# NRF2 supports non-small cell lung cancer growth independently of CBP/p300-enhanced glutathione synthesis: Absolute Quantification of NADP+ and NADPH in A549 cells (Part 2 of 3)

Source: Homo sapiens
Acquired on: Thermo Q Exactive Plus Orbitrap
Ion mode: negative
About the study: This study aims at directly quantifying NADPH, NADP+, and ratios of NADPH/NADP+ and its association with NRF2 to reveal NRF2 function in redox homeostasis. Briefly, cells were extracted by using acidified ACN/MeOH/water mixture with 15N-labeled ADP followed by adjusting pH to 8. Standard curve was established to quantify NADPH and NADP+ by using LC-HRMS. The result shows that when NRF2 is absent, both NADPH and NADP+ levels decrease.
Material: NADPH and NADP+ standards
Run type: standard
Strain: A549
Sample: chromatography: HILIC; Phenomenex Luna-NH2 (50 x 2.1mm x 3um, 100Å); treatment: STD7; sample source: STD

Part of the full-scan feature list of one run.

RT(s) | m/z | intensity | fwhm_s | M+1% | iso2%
14 | 94.981 | 9.6e5 | 1 | - | -
14 | 603.961 | 2.7e4 | 4 | - | -
14 | 184.996 | 3.6e4 | 3 | - | -
14 | 248.080 | 3.3e4 | 1 | - | -
14 | 100.926 | 3.1e4 | 4 | - | -
15 | 525.344 | 3.2e4 | 2 | - | -
15 | 174.112 | 2.7e4 | 3 | - | -
15 | 194.989 | 2.7e4 | 3 | - | -
15 | 690.972 | 2.6e4 | 2 | - | -
15 | 501.134 | 4.7e4 | 3 | - | -
15 | 559.952 | 4.0e4 | 3 | - | -
15 | 239.067 | 2.8e4 | 3 | - | -
15 | 347.999 | 3.5e4 | 3 | - | -
15 | 146.966 | 3.1e4 | 6 | - | -
16 | 76.970 | 3.7e5 | 3 | - | -
16 | 93.035 | 3.6e4 | 9 | - | -
16 | 213.150 | 3.3e4 | 5 | - | -
16 | 257.070 | 3.1e4 | 6 | - | -
16 | 217.072 | 2.8e4 | 2 | - | -
16 | 569.980 | 4.0e4 | 2 | - | -
16 | 546.019 | 3.5e4 | 6 | - | -
16 | 202.135 | 2.7e4 | 8 | - | -
17 | 137.025 | 4.0e4 | 6 | - | -
17 | 82.003 | 3.0e4 | 6 | - | -
17 | 66.012 | 4.1e4 | 7 | - | -
17 | 203.030 | 3.2e4 | 2 | - | -
17 | 60.020 | 6.2e4 | 2 | - | -
17 | 202.030 | 4.9e4 | 3 | - | -
17 | 526.966 | 4.4e4 | 5 | - | -
17 | 217.050 | 3.6e4 | 3 | - | -
17 | 302.170 | 3.4e4 | 5 | - | -
17 | 521.959 | 4.0e4 | 3 | - | -
17 | 209.155 | 3.7e4 | 8 | - | -
17 | 589.931 | 2.9e4 | 6 | - | -
17 | 294.179 | 2.6e4 | 2 | - | -
18 | 383.014 | 3.3e4 | 6 | - | -
18 | 96.978 | 3.0e4 | 6 | - | -
18 | 73.030 | 6.1e5 | 6 | - | -
18 | 172.096 | 4.9e5 | 10 | - | -
18 | 155.002 | 2.4e5 | 1 | - | -
18 | 248.978 | 7.3e4 | 3 | - | -
18 | 60.993 | 4.5e4 | 4 | - | -
18 | 556.944 | 4.1e4 | 4 | - | -
18 | 668.925 | 3.6e4 | 6 | - | -
18 | 434.949 | 3.5e4 | 5 | - | -
18 | 618.951 | 2.9e4 | 3 | - | -
18 | 135.973 | 2.9e4 | 4 | - | -
18 | 336.898 | 2.7e4 | 6 | - | -
19 | 94.981 | 9.5e5 | 3 | - | -
19 | 76.970 | 3.4e5 | 2 | - | -
19 | 248.080 | 4.6e4 | 4 | - | -
19 | 141.053 | 2.8e4 | 3 | - | -
19 | 690.972 | 3.2e4 | 4 | - | -
19 | 214.146 | 3.3e4 | 5 | - | -
19 | 577.950 | 3.2e4 | 7 | - | -
19 | 194.989 | 2.9e4 | 5 | - | -
19 | 221.046 | 2.8e4 | 7 | - | -
20 | 172.066 | 7.0e4 | 5 | - | -
20 | 216.972 | 5.4e4 | 4 | - | -
20 | 77.970 | 4.2e4 | 3 | - | -
20 | 229.154 | 4.2e4 | 3 | - | -
20 | 141.035 | 4.1e4 | 4 | - | -
20 | 236.185 | 4.0e4 | 4 | - | -
20 | 284.031 | 3.6e4 | 5 | - | -
20 | 808.970 | 3.3e4 | 5 | - | -
20 | 277.131 | 2.8e4 | 6 | - | -
20 | 203.029 | 2.6e4 | 5 | - | -
20 | 76.970 | 3.9e5 | 5 | - | -
20 | 216.981 | 7.8e4 | 11 | - | -
20 | 597.946 | 3.3e4 | 2 | - | -
20 | 94.981 | 9.7e5 | 4 | - | -
20 | 237.150 | 3.3e4 | 8 | - | -
20 | 732.984 | 2.7e4 | 5 | - | -
21 | 155.002 | 2.0e5 | 3 | - | -
21 | 61.021 | 8.9e4 | 3 | - | -
21 | 165.056 | 4.9e4 | 6 | - | -
21 | 565.969 | 3.3e4 | 6 | - | -
21 | 135.021 | 2.7e4 | 4 | - | -
21 | 695.313 | 1.1e6 | 5 | 35 | 9
21 | 157.054 | 9.0e4 | 9 | - | -
21 | 681.297 | 7.0e4 | 4 | 56 | -
21 | 593.178 | 4.1e4 | 5 | - | -
21 | 163.040 | 3.8e4 | 5 | - | -
21 | 238.994 | 3.4e4 | 4 | - | -
21 | 536.946 | 3.2e4 | 3 | - | -
21 | 304.142 | 3.2e4 | 3 | - | -
21 | 678.297 | 2.9e4 | 3 | - | -
21 | 172.081 | 4.0e5 | 4 | - | -
21 | 143.071 | 3.3e4 | 5 | - | -
21 | 132.996 | 3.1e4 | 10 | - | -
21 | 521.138 | 2.9e4 | 2 | - | -
21 | 336.964 | 2.8e4 | 4 | - | -
21 | 272.013 | 2.7e4 | 3 | - | -
21 | 193.014 | 2.6e4 | 3 | - | -
22 | 461.116 | 1.3e5 | 5 | - | -
22 | 564.345 | 4.1e4 | 4 | - | -
22 | 299.014 | 4.0e4 | 4 | - | -
22 | 157.087 | 3.4e4 | 2 | - | -
22 | 294.179 | 2.9e4 | 3 | - | -
22 | 91.022 | 6.7e4 | 2 | - | -
